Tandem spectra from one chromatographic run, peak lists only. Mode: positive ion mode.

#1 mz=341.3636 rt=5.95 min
121.1018[0.833], 151.1080[0.750], 167.1108[0.850], 169.1053[0.700], 186.1358[0.617], 218.0864[0.783], 259.1298[0.583], 266.8200[0.783], 282.2769[1.000], 295.1970[0.650], 296.2908[0.716], 299.0940[0.583], 338.1944[0.567], 339.2484[0.633]

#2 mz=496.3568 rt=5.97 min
105.1112[0.657], 133.0915[0.743], 146.1057[0.671], 184.0730[0.929], 238.0000[0.886], 321.3120[0.700], 334.3150[0.914], 363.1398[0.714], 365.1373[1.000], 371.1972[0.714], 437.2103[0.671], 471.1374[0.671], 479.2932[0.700], 494.2951[0.786]

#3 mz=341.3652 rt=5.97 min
98.9883[1.000], 106.0744[0.904], 147.0164[0.635], 182.9399[0.711], 210.9425[0.846], 245.0825[0.423], 269.3188[0.789], 287.1084[0.885], 287.1320[0.404], 296.2920[0.711], 296.3261[0.692], 324.2581[0.865]

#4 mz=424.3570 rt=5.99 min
125.0959[0.571], 133.0993[0.473], 152.1077[0.473], 165.1664[0.561], 187.1172[0.505], 202.7741[0.748], 250.0769[0.681], 253.1484[0.615], 307.2638[1.000], 308.2973[0.714], 322.1366[0.550], 339.1977[0.516], 353.1860[0.505], 365.2706[0.648]

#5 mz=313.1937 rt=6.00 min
81.9921[0.881], 115.0239[0.847], 119.0845[0.847], 133.1039[0.813], 149.0600[0.966], 161.1072[0.762], 171.0101[1.000], 195.1227[0.779], 199.0491[0.932], 231.0305[0.797], 233.9495[1.000], 264.1221[0.915], 298.3268[0.746], 313.1905[0.847]

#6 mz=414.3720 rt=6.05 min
130.0247[0.500], 145.1020[0.714], 157.1310[0.774], 161.0845[0.667], 262.1208[0.619], 277.0385[0.500], 282.2032[0.548], 295.2669[1.000], 308.0673[0.512], 351.1545[0.500], 371.1552[0.667], 398.3667[0.512], 411.3278[0.488], 412.3470[1.000]

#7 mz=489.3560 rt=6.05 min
122.9903[0.772], 171.1142[0.894], 176.0063[1.000], 226.9530[0.842], 254.2103[0.824], 287.1625[0.912], 293.2239[0.947], 327.2286[0.877], 328.2013[0.860], 329.2477[0.824], 383.2057[0.789], 409.1362[0.860], 426.1339[0.842], 431.1646[0.894]

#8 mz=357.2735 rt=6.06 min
205.7550[0.258], 206.1862[0.252], 252.0668[0.270], 269.2463[1.000], 274.9162[0.283], 296.2959[0.642], 297.2177[0.315], 297.2926[0.390], 299.1751[0.258], 327.1315[0.340], 338.3407[0.478], 339.2016[0.327], 349.7054[0.340], 355.3647[0.597]

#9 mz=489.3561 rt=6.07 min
177.0748[0.676], 207.0673[0.663], 256.9623[0.623], 310.3139[0.598], 337.0499[0.598], 357.1641[0.766], 423.3410[0.585], 431.1152[0.585], 449.2558[0.611], 452.2894[0.636], 469.1356[0.779], 469.3107[1.000], 486.3205[0.598], 487.2910[0.935]

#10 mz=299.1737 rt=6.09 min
114.0337[0.928], 121.1041[0.728], 159.1155[0.637], 191.1817[0.818], 220.1455[0.818], 239.1314[0.910], 253.1644[0.764], 256.3089[0.673], 257.0805[0.673], 273.2459[0.891], 277.8674[1.000], 283.2608[0.691], 297.2933[0.691], 297.3414[0.673]

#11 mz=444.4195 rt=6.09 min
100.0844[0.785], 129.8796[0.583], 232.1482[0.697], 283.2643[0.620], 290.1821[0.595], 310.3140[0.570], 314.2739[0.570], 338.3528[0.950], 341.2206[0.810], 349.0620[0.595], 383.2770[1.000], 409.4091[0.773], 435.7099[0.722], 437.9476[0.773]

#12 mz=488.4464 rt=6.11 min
147.1179[0.636], 224.1377[0.675], 243.1052[0.636], 320.3319[0.611], 338.3371[1.000], 354.2079[0.714], 373.2015[0.831], 383.0110[0.727], 396.2723[0.663], 396.9738[0.727], 413.2031[0.688], 424.2094[0.870], 469.2691[0.741], 486.8384[0.663]

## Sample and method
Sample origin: Homo sapiens
Acquired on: maXis
Sample: extract: ethanol-water (1:1); method: electrospray ionization (positive), C18 reverse phase, maXis Impact; material: skin swab; clinical group: healthy
Data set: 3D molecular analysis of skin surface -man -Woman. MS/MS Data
